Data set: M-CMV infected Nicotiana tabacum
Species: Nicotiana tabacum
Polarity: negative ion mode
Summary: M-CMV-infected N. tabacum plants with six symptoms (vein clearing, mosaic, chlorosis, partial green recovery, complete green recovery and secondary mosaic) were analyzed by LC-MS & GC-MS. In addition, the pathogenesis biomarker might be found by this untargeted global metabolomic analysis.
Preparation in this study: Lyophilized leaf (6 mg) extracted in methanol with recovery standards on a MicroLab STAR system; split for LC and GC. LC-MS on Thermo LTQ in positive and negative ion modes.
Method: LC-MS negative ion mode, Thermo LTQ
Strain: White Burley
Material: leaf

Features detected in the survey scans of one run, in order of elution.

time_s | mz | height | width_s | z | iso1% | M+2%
39 | 506.0 | 2.1e3 | 8 | - | - | -
39 | 959.9 | 2.0e3 | 4 | - | - | -
39 | 933.7 | 2.0e3 | 2 | - | - | -
39 | 622.8 | 2.0e3 | 3 | - | - | -
39 | 796.8 | 1.9e3 | 4 | - | - | -
39 | 789.8 | 1.9e3 | 3 | - | - | -
39 | 596.1 | 1.8e3 | 6 | - | - | -
39 | 487.9 | 1.6e3 | 3 | - | - | -
39 | 968.1 | 1.6e3 | 5 | - | - | -
39 | 820.0 | 1.6e3 | 3 | - | - | -
39 | 612.0 | 1.6e3 | 3 | - | - | -
39 | 447.9 | 4.4e3 | 3 | - | - | -
39 | 446.9 | 3.7e3 | 4 | - | - | -
39 | 485.0 | 3.1e3 | 5 | - | - | -
39 | 434.0 | 2.8e3 | 6 | - | - | -
39 | 752.6 | 2.7e3 | 6 | - | - | -
39 | 534.0 | 2.7e3 | 7 | - | - | -
39 | 751.0 | 2.6e3 | 5 | - | - | -
39 | 735.9 | 2.6e3 | 4 | - | - | -
39 | 671.9 | 2.4e3 | 3 | - | - | -
39 | 585.9 | 2.4e3 | 5 | - | - | -
39 | 152.1 | 2.1e3 | 10 | - | - | -
39 | 945.0 | 2.0e3 | 4 | 1 | 66 | -
39 | 743.9 | 2.0e3 | 4 | - | - | -
39 | 569.9 | 2.0e3 | 5 | - | - | -
39 | 782.8 | 1.9e3 | 4 | - | - | -
39 | 811.8 | 1.9e3 | 5 | - | - | -
39 | 954.5 | 1.7e3 | 3 | - | - | -
39 | 819.0 | 1.6e3 | 4 | - | - | -
39 | 616.9 | 1.6e3 | 4 | - | - | -
39 | 850.8 | 1.5e3 | 5 | - | - | -
40 | 469.8 | 3.9e3 | 4 | - | - | -
40 | 218.0 | 3.5e3 | 4 | - | - | -
40 | 530.1 | 3.3e3 | 2 | - | - | -
40 | 430.1 | 3.0e3 | 3 | - | - | -
40 | 552.9 | 3.0e3 | 5 | - | - | -
40 | 446.0 | 2.9e3 | 4 | - | - | -
40 | 991.5 | 2.5e3 | 3 | - | - | -
40 | 886.1 | 2.5e3 | 5 | - | - | -
40 | 817.1 | 2.5e3 | 3 | - | - | -
